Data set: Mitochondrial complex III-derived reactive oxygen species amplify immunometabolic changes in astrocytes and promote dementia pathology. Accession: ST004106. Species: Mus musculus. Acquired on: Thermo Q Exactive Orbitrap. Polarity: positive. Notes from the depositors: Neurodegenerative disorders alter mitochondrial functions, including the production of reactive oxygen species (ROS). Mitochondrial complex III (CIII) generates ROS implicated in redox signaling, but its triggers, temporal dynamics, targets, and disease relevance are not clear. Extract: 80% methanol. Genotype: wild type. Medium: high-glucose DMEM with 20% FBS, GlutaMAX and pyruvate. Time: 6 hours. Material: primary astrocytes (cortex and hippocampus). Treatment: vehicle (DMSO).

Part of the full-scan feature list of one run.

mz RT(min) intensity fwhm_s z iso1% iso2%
99.055 10.28 1.1e5 11 - - -
320.057 10.28 9.2e4 6 - - -
324.116 10.28 9.0e4 8 - - -
393.106 10.28 8.9e4 19 - - -
159.157 10.28 8.8e4 11 - - -
136.075 10.28 8.7e4 8 - - -
579.150 10.28 8.2e4 7 - - -
207.028 10.28 8.1e4 9 - - -
112.076 10.28 7.1e4 15 - - -
185.059 10.28 6.9e4 6 - - -
501.101 10.28 6.5e4 5 - - -
273.036 10.28 6.4e4 6 - - -
221.044 10.28 6.3e4 7 - - -
788.614 10.28 6.2e4 12 - - -
94.052 10.28 6.2e4 20 - - -
131.089 10.28 5.8e4 8 - - -
172.097 10.28 5.4e4 7 - - -
214.049 10.30 2.8e5 14 - - -
262.997 10.30 2.5e5 7 - - -
351.068 10.30 1.9e5 9 - - -
367.120 10.30 1.7e5 11 - - -
137.046 10.30 1.3e5 31 - - -
166.097 10.30 1.2e5 18 - - -
241.129 10.30 1.2e5 9 - - -
278.124 10.30 1.0e5 11 - - -
128.107 10.30 8.3e4 12 - - -
523.144 10.30 8.1e4 12 - - -
213.142 10.30 8.0e4 12 - - -
72.081 10.30 7.7e4 11 - - -
106.086 10.30 7.4e4 9 - - -
140.082 10.30 6.8e4 12 - - -
204.086 10.30 6.4e4 14 - - -
248.112 10.30 5.9e4 6 - - -
366.030 10.32 3.5e5 7 - - -
475.050 10.32 1.9e5 5 - - -
365.105 10.32 1.6e5 14 - - -
328.054 10.32 1.4e5 5 - - -
376.069 10.32 1.3e5 7 - - -
368.027 10.32 1.2e5 4 - - -
148.097 10.32 6.7e4 24 - - -
306.029 10.32 5.9e4 5 - - -
125.082 10.32 5.9e4 12 - - -
206.102 10.32 5.7e4 12 - - -
133.105 10.32 5.4e4 16 - - -
150.112 10.32 5.4e4 11 - - -
145.097 10.32 5.3e4 9 - - -
149.071 10.32 5.0e4 6 - - -
127.050 10.32 4.6e4 6 - - -
149.023 10.32 4.2e4 7 - - -
111.025 10.32 4.2e4 9 - - -
278.065 10.34 3.6e5 7 - - -
151.048 10.34 3.5e5 9 - - -
267.049 10.34 1.6e5 6 - - -
367.163 10.34 8.1e4 8 - - -
495.075 10.34 8.1e4 5 - - -
469.077 10.34 8.0e4 6 - - -
188.004 10.34 7.9e4 5 - - -
138.055 10.34 7.9e4 7 - - -
181.028 10.34 7.5e4 13 - - -
142.086 10.34 7.4e4 11 - - -
124.058 10.34 7.0e4 7 - - -
181.162 10.34 6.9e4 11 - - -
111.092 10.34 6.2e4 7 - - -
786.598 10.34 5.8e4 13 - - -
126.066 10.34 5.6e4 12 - - -
235.041 10.36 4.7e5 7 - - -
190.107 10.36 3.4e5 19 - - -
230.186 10.36 3.4e5 7 - - -
336.087 10.36 2.7e5 5 - - -
152.031 10.36 2.5e5 6 - - -
194.084 10.36 2.5e5 15 - - -
312.116 10.36 2.4e5 6 - - -
194.117 10.36 2.3e5 39 - - -
154.044 10.36 2.2e5 26 - - -
491.044 10.36 2.0e5 5 - - -
122.071 10.36 1.6e5 7 - - -
382.037 10.36 1.6e5 5 - - -
144.077 10.36 1.4e5 6 - - -
266.114 10.36 8.4e4 4 - - -
105.110 10.36 8.3e4 7 - - -
124.075 10.36 5.7e4 8 - - -
162.076 10.38 4.2e5 9 - - -
169.985 10.38 4.1e5 6 - - -
130.088 10.38 3.6e5 21 - - -
239.138 10.38 3.6e5 5 - - -
367.149 10.38 3.6e5 11 - - -
382.025 10.38 2.9e5 7 - - -
215.069 10.38 2.9e5 8 - - -
366.132 10.38 2.7e5 8 - - -
264.107 10.38 2.5e5 6 - - -
147.027 10.38 2.5e5 9 - - -
298.037 10.38 2.4e5 8 - - -
330.139 10.38 2.4e5 6 - - -
214.090 10.38 2.2e5 8 - - -
96.044 10.38 2.1e5 21 - - -
278.992 10.38 1.9e5 6 - - -
151.053 10.38 1.7e5 9 - - -
173.023 10.38 1.7e5 12 - - -
111.026 10.38 1.6e5 11 - - -
420.014 10.38 1.5e5 5 - - -
